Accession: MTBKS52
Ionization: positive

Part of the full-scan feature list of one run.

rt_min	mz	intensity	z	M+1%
5.18	115.963	1.5e1	-	-
5.18	793.175	1.3e1	-	-
5.19	799.169	2.2e1	-	-
5.20	433.118	3.5e1	-	-
5.23	761.259	1.7e1	-	-
5.23	509.149	1.2e1	-	-
5.23	111.986	2.0e1	-	-
5.23	777.250	1.2e1	-	-
5.23	402.156	1.1e1	-	-
5.24	263.974	2.9e1	-	-
5.25	169.977	1.3e1	-	-
5.29	771.233	3.2e1	-	-
5.29	154.992	1.2e1	-	-
5.29	1530.285	3.7e1	-	-
5.29	633.084	3.1e1	-	-
5.29	589.076	2.9e1	-	-
5.30	1531.315	4.6e1	1	60
5.30	757.201	4.3e1	1	43
5.31	689.203	1.4e1	-	-
5.31	605.076	1.1e1	-	-
5.32	566.179	1.1e1	-	-
5.33	507.116	3.3e1	-	-
5.33	182.983	1.0e1	-	-
5.34	845.201	3.4e1	-	-
5.34	159.965	1.4e1	-	-
5.34	156.963	1.2e1	-	-
5.34	145.933	1.1e1	-	-
5.36	149.134	1.6e1	-	-
5.37	169.980	1.4e1	-	-
5.39	128.950	4.3e1	-	-
5.39	520.229	1.9e1	-	-
5.40	835.263	3.1e1	-	-
5.40	836.278	1.7e1	-	-
5.40	115.963	1.5e1	-	-
5.40	112.958	1.0e1	-	-
5.41	114.968	1.1e1	-	-
5.46	141.960	3.7e1	-	-
5.46	660.201	3.6e1	-	-
5.46	111.985	2.1e1	-	-
5.47	681.185	1.2e1	-	-
5.48	128.952	5.0e1	-	-
5.48	283.156	2.2e1	-	-
5.49	175.148	2.1e1	-	-
5.50	744.215	5.7e1	-	-
5.50	509.144	1.7e1	-	-
5.51	331.079	5.0e1	-	-
5.51	773.242	2.9e1	-	-
5.53	771.210	2.3e1	-	-
5.54	711.185	4.8e1	-	-
5.54	736.222	2.1e1	-	-
5.54	177.056	1.4e1	-	-
5.54	451.214	1.1e1	-	-
5.56	171.993	1.2e1	-	-
5.56	801.218	5.7e1	-	-
5.56	715.180	2.5e1	-	-
5.56	597.155	2.4e1	-	-
5.57	156.969	1.5e1	-	-
5.57	115.961	1.3e1	-	-
5.58	557.165	3.6e1	-	-
5.61	115.967	1.5e1	-	-
5.61	154.991	1.4e1	-	-
5.61	493.139	2.7e1	-	-
5.61	110.018	1.7e1	-	-
5.61	111.985	1.7e1	-	-
5.64	468.238	3.0e1	-	-
5.64	100.508	1.5e1	-	-
5.65	114.975	1.3e1	-	-
5.68	437.149	2.2e1	-	-
5.70	568.169	3.3e1	-	-
5.71	493.133	2.1e1	-	-
5.72	711.189	4.8e1	-	-
5.72	671.189	1.8e1	-	-
5.72	158.003	1.0e1	-	-
5.73	229.146	1.8e1	-	-
5.73	712.183	1.6e1	-	-
5.73	692.199	1.2e1	-	-
5.74	772.215	3.5e1	-	-
5.75	285.165	2.0e1	-	-
5.77	331.086	3.1e1	-	-
5.81	169.980	1.4e1	-	-
5.82	186.957	3.9e1	-	-
5.82	156.970	1.1e1	-	-
5.83	468.229	3.4e1	-	-
5.83	719.219	3.3e1	-	-
5.87	141.961	4.2e1	-	-
5.88	112.959	1.3e1	-	-
5.88	100.507	1.2e1	-	-
5.90	139.038	4.5e1	-	-
5.90	121.031	2.5e1	-	-
5.90	171.150	1.1e1	-	-
5.94	689.209	1.6e1	-	-
5.94	182.978	1.1e1	-	-
5.98	111.983	2.3e1	-	-
5.98	687.182	1.5e1	-	-
5.98	1209.607	1.1e1	-	-
6.00	172.000	1.8e1	-	-
6.00	139.990	1.2e1	-	-
6.00	211.131	2.8e1	-	-
6.02	159.960	1.2e1	-	-
6.03	169.983	1.4e1	-	-
6.05	631.164	1.5e1	-	-
6.05	599.119	1.4e1	-	-
6.05	100.505	1.0e1	-	-
6.06	775.204	3.6e1	1	26
6.08	659.196	5.8e1	-	-
6.08	241.885	1.1e1	-	-
6.11	115.965	2.0e1	-	-
6.11	169.980	1.2e1	-	-
6.11	100.509	1.2e1	-	-
6.13	393.066	1.1e1	-	-
6.14	112.015	2.6e1	-	-
6.14	211.132	2.1e1	-	-
6.16	139.988	1.5e1	-	-
6.16	115.961	1.5e1	-	-
6.17	171.994	1.4e1	-	-
6.18	159.967	1.2e1	-	-
6.19	128.954	5.3e1	-	-
6.19	143.958	1.0e1	-	-
6.22	145.926	1.1e1	-	-
6.22	184.981	1.0e1	-	-
6.22	186.959	4.1e1	-	-
6.23	128.950	4.6e1	-	-
6.23	801.206	1.6e1	-	-
6.24	111.986	2.6e1	-	-
6.25	801.228	1.9e1	-	-
6.26	154.992	2.2e1	-	-
6.27	112.960	1.2e1	-	-
6.29	145.933	1.8e1	-	-
6.30	111.982	2.3e1	-	-
6.30	599.178	1.3e1	-	-
6.31	161.134	2.8e1	-	-
6.31	110.018	2.0e1	-	-
6.32	179.144	4.4e1	-	-
6.32	714.292	1.7e1	-	-
6.33	197.153	2.1e1	-	-
6.33	111.986	2.3e1	-	-
6.33	158.000	1.1e1	-	-
6.36	669.177	3.8e1	-	-
6.37	447.214	3.5e1	-	-
6.37	442.262	1.1e1	-	-
6.38	112.961	1.6e1	-	-
6.38	159.964	1.0e1	-	-
6.39	417.574	1.3e1	-	-
6.39	156.963	1.2e1	-	-
6.40	556.159	5.2e1	-	-
6.40	177.057	5.1e1	-	-
6.40	811.280	3.0e1	-	-
6.40	548.286	1.1e1	-	-
6.41	547.290	3.4e1	-	-
6.41	817.193	2.4e1	-	-
6.41	779.236	2.3e1	-	-
6.41	804.222	1.7e1	-	-
6.41	605.290	1.6e1	-	-
6.41	182.986	1.3e1	-	-
6.41	809.205	1.3e1	-	-
6.42	409.091	1.1e1	-	-
6.45	141.961	5.0e1	-	-
6.45	269.136	1.1e1	-	-
6.45	112.956	1.0e1	-	-
6.46	186.959	4.4e1	-	-
6.46	729.202	3.7e1	-	-
6.47	405.120	1.1e1	-	-
6.48	236.943	1.1e1	-	-
6.49	419.092	5.0e1	1	20
6.49	730.210	1.2e1	-	-
6.49	112.016	3.9e1	-	-
6.50	117.935	1.3e1	-	-
6.50	114.970	1.2e1	-	-
6.53	169.980	1.4e1	-	-
6.55	171.994	1.3e1	-	-
6.55	154.994	1.8e1	-	-
6.55	100.509	1.6e1	-	-
6.58	115.962	1.6e1	-	-
6.60	114.972	1.4e1	-	-
6.61	158.006	1.0e1	-	-
6.62	159.968	1.1e1	-	-
6.65	110.018	2.1e1	-	-
6.66	171.994	1.9e1	-	-
6.66	112.959	1.6e1	-	-
6.70	154.989	1.8e1	-	-
6.74	557.163	2.6e1	-	-
6.74	159.966	1.2e1	-	-
6.75	803.239	1.9e1	-	-
6.77	171.990	1.7e1	-	-
6.78	100.507	1.5e1	-	-
6.78	184.985	1.0e1	-	-
6.79	821.224	1.0e1	-	-
6.81	111.984	2.4e1	-	-
6.81	156.969	1.3e1	-	-
6.82	171.995	1.8e1	-	-
6.83	877.244	1.2e1	-	-
6.83	111.521	1.1e1	-	-
6.87	139.023	1.1e1	-	-
6.93	145.931	1.5e1	-	-
6.93	115.963	1.9e1	-	-
6.94	141.959	4.8e1	-	-
6.95	186.958	4.9e1	-	-
6.95	111.985	2.3e1	-	-
6.96	285.168	1.1e1	-	-
6.98	349.195	1.1e1	-	-
6.99	273.183	1.1e1	-	-
7.00	115.968	1.6e1	-	-
7.02	557.159	1.9e1	-	-
7.04	111.986	2.5e1	-	-
7.04	498.141	1.4e1	-	-
7.04	258.892	1.1e1	-	-
7.06	169.980	1.9e1	-	-
7.07	159.967	1.4e1	-	-
7.07	143.964	1.3e1	-	-
7.08	112.956	1.5e1	-	-
7.08	330.068	1.3e1	-	-
7.09	156.966	1.6e1	-	-
7.10	549.130	2.5e1	-	-
7.11	100.509	1.5e1	-	-
7.13	529.154	1.1e1	-	-
7.15	385.152	5.7e1	-	-
7.15	715.368	3.2e1	-	-
7.15	505.348	3.1e1	-	-
7.15	159.118	3.0e1	-	-
7.15	301.070	2.2e1	-	-
7.15	149.133	5.8e1	-	-
7.15	257.189	3.4e1	-	-
7.15	716.387	1.9e1	-	-
7.15	265.213	1.1e1	-	-
7.16	374.290	4.5e1	-	-
7.16	267.067	2.8e1	-	-
7.16	387.150	2.4e1	-	-
7.16	235.169	2.4e1	-	-
7.16	681.414	1.7e1	-	-
7.16	135.118	1.4e1	-	-
7.16	111.519	1.3e1	-	-
7.16	145.939	1.1e1	-	-
7.17	307.088	4.8e1	1	19
7.18	186.955	3.0e1	-	-
7.19	360.272	3.7e1	-	-
7.19	557.170	2.9e1	-	-
7.19	498.153	1.2e1	-	-
7.19	112.956	1.1e1	-	-
7.20	236.945	1.1e1	-	-
7.20	497.140	4.3e1	-	-
7.25	241.886	1.2e1	-	-
7.26	141.958	3.9e1	-	-
7.26	143.960	1.1e1	-	-
7.26	139.990	1.5e1	-	-
7.27	156.971	1.1e1	-	-
7.27	331.090	1.1e1	-	-
7.28	117.933	1.1e1	-	-
7.29	186.958	4.3e1	-	-
7.29	549.143	1.2e1	-	-
7.31	241.889	1.3e1	-	-
7.31	115.964	1.9e1	-	-
7.31	154.995	1.5e1	-	-
7.33	141.961	3.8e1	-	-
7.33	111.981	2.2e1	-	-
7.35	331.083	1.6e1	-	-
7.35	171.988	1.4e1	-	-
7.38	169.980	2.2e1	-	-
7.40	401.179	2.0e1	-	-
7.40	145.931	1.2e1	-	-
7.41	473.125	1.2e1	-	-
7.42	113.015	1.0e1	-	-
7.42	171.992	1.8e1	-	-
7.42	100.508	1.6e1	-	-
7.43	186.955	3.8e1	-	-
7.43	171.996	1.5e1	-	-
7.45	111.520	1.2e1	-	-
7.45	143.962	1.1e1	-	-
7.46	115.967	1.9e1	-	-
7.46	599.167	1.1e1	-	-
7.48	186.959	4.2e1	-	-
7.48	154.988	1.8e1	-	-
7.48	159.965	1.3e1	-	-
7.48	112.959	1.4e1	-	-
7.49	145.931	1.1e1	-	-
7.50	165.127	4.3e1	-	-
7.51	111.985	2.5e1	-	-
7.51	211.129	1.8e1	-	-
7.51	285.067	1.5e1	-	-
7.51	139.991	1.3e1	-	-
7.53	165.129	3.2e1	-	-
7.53	323.082	2.4e1	-	-
7.53	114.970	1.3e1	-	-
7.54	169.977	1.6e1	-	-
7.55	147.119	3.6e1	-	-
7.55	171.991	1.7e1	-	-
7.56	283.069	1.6e1	-	-
7.56	426.168	1.5e1	-	-
7.56	880.285	1.2e1	-	-
7.57	683.472	4.5e1	-	-
7.57	489.352	1.1e1	-	-
7.58	296.234	5.1e1	-	-
7.58	278.224	4.2e1	-	-
7.58	177.128	3.3e1	-	-
7.58	389.165	1.9e1	-	-
7.58	154.992	1.2e1	-	-
7.59	141.961	3.8e1	-	-
7.59	362.289	3.1e1	-	-
7.59	196.144	2.4e1	-	-
7.59	141.958	3.7e1	-	-
7.59	159.118	2.6e1	-	-
7.59	133.099	2.0e1	-	-
7.59	259.209	1.3e1	-	-
7.59	736.379	1.2e1	-	-
7.60	110.018	2.5e1	-	-
7.61	376.306	3.7e1	-	-
7.62	278.219	3.0e1	-	-
7.63	145.932	1.1e1	-	-
7.64	115.965	1.4e1	-	-
7.64	156.970	1.3e1	-	-
7.64	182.992	1.0e1	-	-
7.64	387.161	3.1e1	-	-
7.65	601.313	3.1e1	1	39
7.66	135.117	2.3e1	-	-
7.66	121.102	2.2e1	-	-
7.67	137.131	2.8e1	-	-
7.67	538.156	1.3e1	-	-
7.67	123.080	1.1e1	-	-
7.68	237.146	5.8e1	-	-
7.68	485.240	5.0e1	-	-
7.68	133.102	3.2e1	-	-
7.68	119.086	3.2e1	-	-
7.68	273.081	3.0e1	-	-
7.68	268.081	2.6e1	-	-
7.68	452.225	1.5e1	-	-
7.68	487.227	1.4e1	-	-
7.69	105.070	1.6e1	-	-
7.69	169.981	1.3e1	-	-
7.70	112.959	1.3e1	-	-
7.70	139.987	1.2e1	-	-
7.70	752.309	1.1e1	-	-
7.70	239.068	2.2e1	-	-
7.70	536.147	1.6e1	-	-
7.70	267.098	1.4e1	-	-
7.70	143.961	1.1e1	-	-
7.72	280.094	2.6e1	-	-
7.73	121.104	1.4e1	-	-
7.78	141.959	3.8e1	-	-
7.80	112.015	3.7e1	-	-
7.81	186.957	4.9e1	-	-
7.82	143.960	1.1e1	-	-
7.83	111.519	1.7e1	-	-
7.84	241.893	1.2e1	-	-
7.85	114.971	1.1e1	-	-
7.86	111.985	2.1e1	-	-
7.86	112.959	1.9e1	-	-
7.88	145.934	1.1e1	-	-
7.89	258.879	1.1e1	-	-
7.90	143.954	1.5e1	-	-
7.90	487.268	1.2e1	-	-
7.92	531.295	2.8e1	-	-
7.92	638.242	5.3e1	1	61
7.92	301.254	3.8e1	-	-
7.92	513.285	1.5e1	-	-
7.93	607.307	4.0e1	-	-
7.93	257.226	2.1e1	-	-
7.94	550.306	4.4e1	-	-
7.94	568.324	1.8e1	-	-
7.96	111.987	1.9e1	-	-
7.97	112.956	1.8e1	-	-
7.97	236.937	1.3e1	-	-
7.97	156.966	1.1e1	-	-
7.97	547.293	1.5e1	-	-
7.99	638.232	3.6e1	-	-
8.03	145.938	1.3e1	-	-
8.05	112.960	1.8e1	-	-
8.08	141.961	3.9e1	-	-
8.08	111.982	3.3e1	-	-
8.10	154.993	2.2e1	-	-
8.12	111.520	1.9e1	-	-
8.13	143.962	1.2e1	-	-
8.14	115.965	2.2e1	-	-
8.14	149.024	1.7e1	-	-
8.16	158.001	1.1e1	-	-
8.19	145.930	1.1e1	-	-
8.23	111.983	3.2e1	-	-
8.23	111.519	1.2e1	-	-
8.23	130.012	1.1e1	-	-
8.24	100.508	1.9e1	-	-
8.24	171.992	1.1e1	-	-
8.26	128.953	5.4e1	-	-
8.31	241.888	1.8e1	-	-
8.32	159.964	1.7e1	-	-
8.34	145.931	1.4e1	-	-
8.35	154.992	2.0e1	-	-
8.35	112.516	1.0e1	-	-
8.35	112.960	1.5e1	-	-
8.36	110.017	2.8e1	-	-
8.39	143.961	1.4e1	-	-
8.41	186.954	4.1e1	-	-
8.41	171.989	1.3e1	-	-
8.42	139.994	2.3e1	-	-
8.42	154.988	2.2e1	-	-
8.43	236.948	1.2e1	-	-
8.47	154.992	1.3e1	-	-
8.49	141.965	4.1e1	-	-
8.49	110.019	2.4e1	-	-
8.50	169.980	1.9e1	-	-
8.51	156.967	1.3e1	-	-
8.52	141.959	4.6e1	-	-
8.52	114.967	1.1e1	-	-
